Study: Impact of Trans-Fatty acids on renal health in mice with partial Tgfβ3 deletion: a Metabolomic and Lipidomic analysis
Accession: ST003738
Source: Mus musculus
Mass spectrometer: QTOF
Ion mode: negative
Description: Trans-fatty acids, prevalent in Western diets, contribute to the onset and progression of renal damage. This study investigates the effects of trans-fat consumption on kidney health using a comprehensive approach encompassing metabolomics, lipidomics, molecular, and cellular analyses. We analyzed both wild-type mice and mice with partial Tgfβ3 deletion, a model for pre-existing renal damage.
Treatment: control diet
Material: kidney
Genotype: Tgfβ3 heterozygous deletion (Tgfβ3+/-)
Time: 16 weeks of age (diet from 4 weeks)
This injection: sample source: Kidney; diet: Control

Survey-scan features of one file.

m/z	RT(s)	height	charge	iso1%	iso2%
718.851	1935	1.1e3	-	-	-
398.886	1936	1.7e3	-	-	-
806.981	1936	1.2e3	-	-	-
224.998	1936	1.0e3	-	-	-
520.909	1937	3.1e3	-	-	-
254.923	1937	9.6e2	-	-	-
736.827	1937	9.1e2	-	-	-
588.896	1939	3.2e3	-	-	-
452.922	1939	3.1e3	-	-	-
724.870	1939	1.6e3	-	-	-
284.933	1939	9.7e2	-	-	-
600.853	1939	9.5e2	-	-	-
196.921	1940	1.5e3	-	-	-
338.867	1940	1.3e3	-	-	-
157.010	1940	1.2e3	-	-	-
792.857	1940	1.1e3	-	-	-
165.041	1940	1.0e3	-	-	-
1026.943	1940	8.8e2	-	-	-
656.883	1941	2.3e3	-	-	-
734.827	1942	1.4e3	-	-	-
802.813	1943	1.1e3	-	-	-
219.950	1943	9.3e2	-	-	-
140.980	1945	1.1e3	-	-	-
598.853	1946	1.7e3	-	-	-
191.932	1946	1.3e3	-	-	-
148.917	1946	1.2e3	-	-	-
668.839	1946	9.2e2	-	-	-
395.895	1946	9.0e2	-	-	-
1024.952	1946	8.9e2	-	-	-
194.924	1947	2.5e3	-	-	-
362.943	1947	1.7e3	-	-	-
174.998	1947	1.4e3	-	-	-
532.866	1947	1.1e3	-	-	-
1095.931	1947	9.7e2	-	-	-
276.960	1948	1.1e3	-	-	-
328.904	1949	2.2e3	-	-	-
160.977	1950	2.0e3	-	-	-
141.890	1950	1.1e3	-	-	-
602.849	1950	9.2e2	-	-	-
192.929	1951	3.1e3	-	-	-
